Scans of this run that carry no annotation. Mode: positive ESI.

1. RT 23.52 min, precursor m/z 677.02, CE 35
353.59 41
404.85 42
617.57 44
631.77 29
638.91 61
641.38 26
658.33 100

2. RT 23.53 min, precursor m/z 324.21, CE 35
268.15 25
269.12 100

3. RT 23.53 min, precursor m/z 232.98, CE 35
191.76 100
209.70 14
217.92 12

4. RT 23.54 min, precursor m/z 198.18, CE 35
66.83 17
68.85 47
70.80 17
71.94 29
78.93 19
80.93 52
82.89 100
84.79 10
85.92 26
92.91 58
94.98 41
96.02 9
96.89 91
99.97 40
105.92 11
106.93 61
108.84 15
110.86 38
113.96 32
121.02 44
124.98 20
128.06 32
134.96 17
142.06 10
156.27 12
156.97 12
163.11 22
180.01 21

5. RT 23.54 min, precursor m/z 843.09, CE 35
768.15 28
824.53 100

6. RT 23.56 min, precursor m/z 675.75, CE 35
337.33 10
353.19 16
401.07 29
576.38 28
630.74 11
639.81 29
646.33 18
647.97 19
655.80 23
657.42 100
658.40 50
675.38 55

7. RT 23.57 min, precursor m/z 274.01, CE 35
92.96 13
95.18 16
108.88 19
122.90 20
131.00 13
135.05 15
146.97 16
149.14 100
160.99 15
163.01 85
163.89 29
175.09 31
176.99 47
178.07 13
185.06 19
189.01 27
190.25 31
200.02 19
201.17 19
203.11 33
213.21 22
217.19 25
227.13 14
229.20 40
232.97 25
245.98 33
255.47 68
256.14 42

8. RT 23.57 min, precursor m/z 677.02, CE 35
291.17 27
308.12 29
597.80 19
630.34 100
638.97 35
640.93 26
658.69 81

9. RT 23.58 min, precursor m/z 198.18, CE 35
66.83 12
68.86 53
70.84 15
71.86 22
78.87 17
80.93 45
82.84 93
85.83 28
92.93 51
94.80 50
96.82 100
99.83 40
104.79 7
105.91 8
106.99 50
108.94 11
110.94 28
113.96 33
120.92 44
124.22 8
125.05 10
127.98 21
135.00 16
138.01 10
156.03 16
156.82 17
163.10 11
180.09 19

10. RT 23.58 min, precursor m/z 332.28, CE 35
96.98 5
114.81 7
164.03 7
185.13 6
200.19 7
209.08 6
231.13 8
255.47 17
261.44 12
273.05 6
280.79 5
286.88 6
297.07 6
304.55 5
313.74 100
314.72 19

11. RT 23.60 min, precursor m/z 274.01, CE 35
95.10 10
103.09 14
107.02 14
133.20 17
135.02 14
149.19 24
151.07 9
161.14 22
162.92 12
177.09 28
179.05 11
185.26 18
189.10 37
190.28 12
191.28 22
199.89 9
201.11 8
203.09 20
204.08 9
217.18 35
218.18 15
228.12 14
231.27 19
232.30 17
233.02 66
253.52 12
255.21 32
256.07 100

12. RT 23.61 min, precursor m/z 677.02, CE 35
227.18 49
370.15 41
392.52 83
437.16 23
544.41 32
576.45 100
630.69 44
639.63 41
659.11 32

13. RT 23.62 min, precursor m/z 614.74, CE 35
222.09 11
265.46 14
302.04 12
307.36 82
308.35 67
309.23 13
310.08 10
327.40 39
335.25 43
350.32 36
357.06 27
371.36 29
397.54 12
399.08 12
409.72 10
410.93 32
412.30 11
455.99 23
466.22 23
473.33 38
517.49 22
553.53 100
569.11 45
579.23 19
583.79 26
595.98 32
596.93 68
597.81 17

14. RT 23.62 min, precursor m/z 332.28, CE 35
222.22 4
249.64 6
255.88 25
268.86 7
269.86 4
273.94 13
287.18 13
290.95 53
291.87 8
313.75 100
315.09 17
318.20 7
322.63 4

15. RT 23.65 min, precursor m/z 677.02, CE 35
310.16 21
352.62 22
369.58 47
413.44 29
431.27 12
481.29 17
568.74 28
631.52 28
640.56 12
659.08 70
659.87 17
667.71 100
676.67 48

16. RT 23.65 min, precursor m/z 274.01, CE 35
81.06 52
106.93 27
122.89 36
123.97 26
147.22 21
149.00 83
153.00 25
163.02 89
167.30 25
173.19 32
175.11 42
177.20 61
188.25 23
189.10 50
190.06 30
201.19 28
203.01 63
204.14 57
217.23 78
218.24 46
221.25 34
228.84 32
230.55 32
232.96 98
245.17 29
255.10 87
255.97 100
258.45 37

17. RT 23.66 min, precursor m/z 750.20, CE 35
522.51 100
706.38 34

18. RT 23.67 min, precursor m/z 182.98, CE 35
141.78 100

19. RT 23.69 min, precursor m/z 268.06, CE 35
108.63 6
110.83 6
120.90 8
121.97 6
122.95 13
132.98 5
141.80 9
150.18 8
174.06 5
176.35 17
196.86 9
207.10 7
211.04 21
212.10 85
223.06 16
225.18 7
226.88 47
231.15 14
240.05 17
241.00 15
246.97 10
249.07 23
249.98 100
250.96 7
251.97 8
252.66 6
253.40 9
267.88 5

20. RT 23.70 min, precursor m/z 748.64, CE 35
628.22 59
701.61 81
704.48 100
729.78 64
730.94 46

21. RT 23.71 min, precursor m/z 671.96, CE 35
233.25 35
350.56 35
355.39 21
455.10 24
530.88 11
544.78 42
567.49 37
590.10 100
591.80 62
599.35 99
635.92 92
641.14 47
653.49 39
654.51 53
655.62 20

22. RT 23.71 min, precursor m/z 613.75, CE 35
176.88 10
215.02 11
221.02 14
264.93 21
305.47 23
306.57 76
307.31 100
308.24 14
349.13 17
353.27 36
355.20 16
369.25 25
415.27 64
457.88 9
466.30 19
471.39 35
483.96 51
541.66 52
551.12 19
567.34 37
569.42 29
570.81 25
572.69 37
609.81 14

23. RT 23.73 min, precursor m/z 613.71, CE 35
176.99 11
267.22 6
286.93 8
305.18 28
306.35 66
307.30 100
308.30 11
309.34 55
349.70 12
355.18 14
397.35 34
399.42 9
415.29 39
418.61 20
422.96 15
455.52 5
484.29 10
500.88 10
515.43 5
543.41 5
548.33 12
556.32 24
568.37 13
569.25 10
571.14 8
572.89 7
596.13 13
596.91 5

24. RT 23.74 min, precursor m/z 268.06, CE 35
110.61 5
136.98 9
184.14 6
185.28 4
197.17 10
210.91 7
212.09 74
222.05 8
222.88 5
224.96 12
226.78 100
231.82 5
235.98 18
237.95 4
238.99 4
240.16 10
244.86 24
249.85 65
259.39 8
267.94 10

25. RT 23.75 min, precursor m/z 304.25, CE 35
111.09 5
146.21 9
152.82 7
169.24 6
215.86 8
241.32 10
244.95 4
257.90 10
258.84 11
259.90 12
262.83 87
263.72 41
273.06 5
276.35 11
280.82 16
285.96 56
286.88 100
288.13 9
294.63 6

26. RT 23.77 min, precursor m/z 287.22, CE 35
94.91 9
111.03 15
116.78 7
135.14 9
137.05 16
144.96 7
148.96 7
163.17 27
173.05 10
174.79 8
177.18 13
188.94 20
199.17 22
204.99 7
210.82 8
213.19 10
216.95 7
224.98 30
230.98 17
244.18 8
245.10 13
249.93 9
250.81 8
259.15 20
269.06 100
270.07 22
270.92 29
271.93 6

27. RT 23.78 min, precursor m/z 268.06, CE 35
96.92 5
123.19 8
137.99 5
184.09 8
191.98 4
195.33 6
212.07 100
213.03 9
221.74 7
223.08 53
225.76 17
227.01 72
236.00 8
240.14 16
244.69 12
249.27 31
250.08 75
251.91 21
252.93 7
258.11 7

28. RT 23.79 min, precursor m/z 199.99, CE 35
158.81 100
181.86 14

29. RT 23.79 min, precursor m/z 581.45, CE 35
177.02 41
256.78 62
267.12 17
313.39 30
324.77 17
327.33 64
371.34 60
440.22 43
445.22 25
451.08 16
465.07 99
499.85 53
506.40 85
535.51 26
539.63 39
545.18 24
545.80 73
560.90 40
562.97 100
564.29 17

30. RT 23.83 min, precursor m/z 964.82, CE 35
698.43 25
833.12 100
948.35 40

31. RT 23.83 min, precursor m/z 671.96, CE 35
265.21 30
322.94 45
439.12 96
455.18 46
486.98 36
513.27 100
531.03 22
630.57 55
650.44 65
651.95 43
653.77 39

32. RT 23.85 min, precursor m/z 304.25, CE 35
199.07 5
205.02 4
226.57 4
245.90 5
259.24 6
262.80 100
263.79 11
280.72 4
281.59 5
286.13 45
286.94 56
287.93 6
290.24 6
292.03 5

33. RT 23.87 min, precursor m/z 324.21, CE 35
268.09 100

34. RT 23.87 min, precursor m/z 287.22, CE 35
95.03 8
98.92 6
100.94 6
108.91 12
121.10 8
123.03 11
124.90 7
149.01 13
157.10 7
162.96 9
166.82 7
170.99 6
174.85 6
177.07 12
198.92 34
213.36 6
219.18 11
222.95 6
224.92 17
226.99 12
231.16 9
241.03 5
244.49 10
245.55 11
255.08 8
259.03 15
269.14 100
271.05 27

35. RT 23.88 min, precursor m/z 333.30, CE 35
98.98 11
115.10 4
117.00 23
119.09 6
123.07 5
135.02 5
139.10 9
141.01 18
150.99 5
174.93 13
180.96 6
192.97 100
198.33 16
199.07 6
215.15 4
223.28 5
226.98 5
252.12 6
256.91 35
271.92 4
287.02 22
287.99 5
291.91 34
293.18 7
314.91 35
315.56 5
317.73 25
327.38 7

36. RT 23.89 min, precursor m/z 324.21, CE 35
268.16 26
269.11 100
307.18 4

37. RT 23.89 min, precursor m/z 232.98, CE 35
191.75 100
209.78 12
217.92 13

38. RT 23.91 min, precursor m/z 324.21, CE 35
268.14 100

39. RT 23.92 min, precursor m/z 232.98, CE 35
191.76 100
209.74 14
217.90 14

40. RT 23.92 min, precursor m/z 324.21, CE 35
268.15 27
269.14 100

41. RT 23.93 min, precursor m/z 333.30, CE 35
98.86 7
116.88 36
138.95 20
140.86 47
174.95 20
176.88 7
193.04 100
198.81 20
207.09 12
218.98 5
242.99 4
254.72 9
257.01 13
270.97 14
291.70 27
297.38 4
305.28 17
309.78 5
314.95 64
316.11 13
333.48 9

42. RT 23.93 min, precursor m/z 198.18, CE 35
66.87 16
68.94 46
70.86 10
71.89 20
78.81 19
80.89 55
82.91 100
85.98 13
93.00 39
94.95 51
96.30 23
97.01 72
99.86 26
104.92 11
106.21 12
106.98 59
108.88 20
110.94 39
113.94 26
121.07 54
124.96 11
127.96 20
134.88 12
138.96 9
156.19 8
156.97 15
163.09 10
180.02 28

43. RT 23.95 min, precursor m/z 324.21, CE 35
268.13 100

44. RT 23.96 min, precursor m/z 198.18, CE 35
66.89 25
68.80 60
71.00 7
71.89 15
78.89 22
80.94 53
82.95 92
85.89 25
92.90 39
94.89 44
96.78 100
99.93 27
104.93 9
105.87 13
106.92 43
108.98 12
110.96 33
113.96 35
120.89 54
123.08 7
125.01 29
127.95 29
134.99 10
139.05 12
155.95 12
156.76 10
163.07 20
179.90 17

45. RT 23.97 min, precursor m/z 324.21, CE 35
268.19 31
269.14 100
307.02 5

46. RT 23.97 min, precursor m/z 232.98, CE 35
191.78 100
209.80 14
217.93 12

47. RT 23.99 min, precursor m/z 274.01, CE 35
105.08 12
108.97 31
120.72 10
122.87 16
135.08 33
139.15 11
146.43 12
149.09 59
161.22 15
163.07 78
164.20 24
171.14 13
175.07 24
177.12 45
189.14 27
191.36 16
203.07 28
204.09 19
214.99 12
217.29 48
218.19 13
227.66 10
231.42 16
232.85 100
244.98 26
246.10 11
255.41 84
256.23 92

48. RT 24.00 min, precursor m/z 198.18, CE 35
66.92 21
68.86 54
71.02 19
72.01 12
78.90 33
80.95 61
82.86 100
85.91 14
92.92 42
94.92 48
96.93 89
99.96 18
104.94 18
106.95 45
108.92 21
110.01 15
110.92 46
113.89 32
120.95 55
122.98 13
123.98 10
125.00 22
128.06 28
135.02 18
156.37 17
163.15 14
179.95 35
181.12 10

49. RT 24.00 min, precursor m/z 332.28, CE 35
112.77 11
114.96 6
129.07 7
164.97 4
172.82 7
191.81 5
199.23 5
211.15 7
220.91 11
255.42 7
256.25 28
258.89 4
263.38 6
269.19 6
287.26 28
288.34 5
289.23 12
290.86 66
296.18 6
304.10 7
305.23 20
313.85 100
315.26 5
316.75 8
332.27 9

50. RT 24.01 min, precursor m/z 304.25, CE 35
113.11 5
162.86 11
168.93 6
170.36 7
176.15 7
178.87 10
190.56 4
192.10 6
198.96 19
208.51 4
220.00 5
226.07 7
232.11 5
233.47 6
242.06 9
257.93 56
259.00 33
262.87 100
263.86 40
266.94 6
276.16 12
280.75 34
281.79 14
283.78 5
285.89 64
286.87 69
287.99 5
292.28 17

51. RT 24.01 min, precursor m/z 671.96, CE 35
325.03 36
345.30 31
352.95 21
415.20 24
455.04 86
561.25 44
626.25 46
630.88 31
653.46 51
654.57 100

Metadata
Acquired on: LTQ-FT (Thermo Fisher Scientific)
This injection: blank injection
Data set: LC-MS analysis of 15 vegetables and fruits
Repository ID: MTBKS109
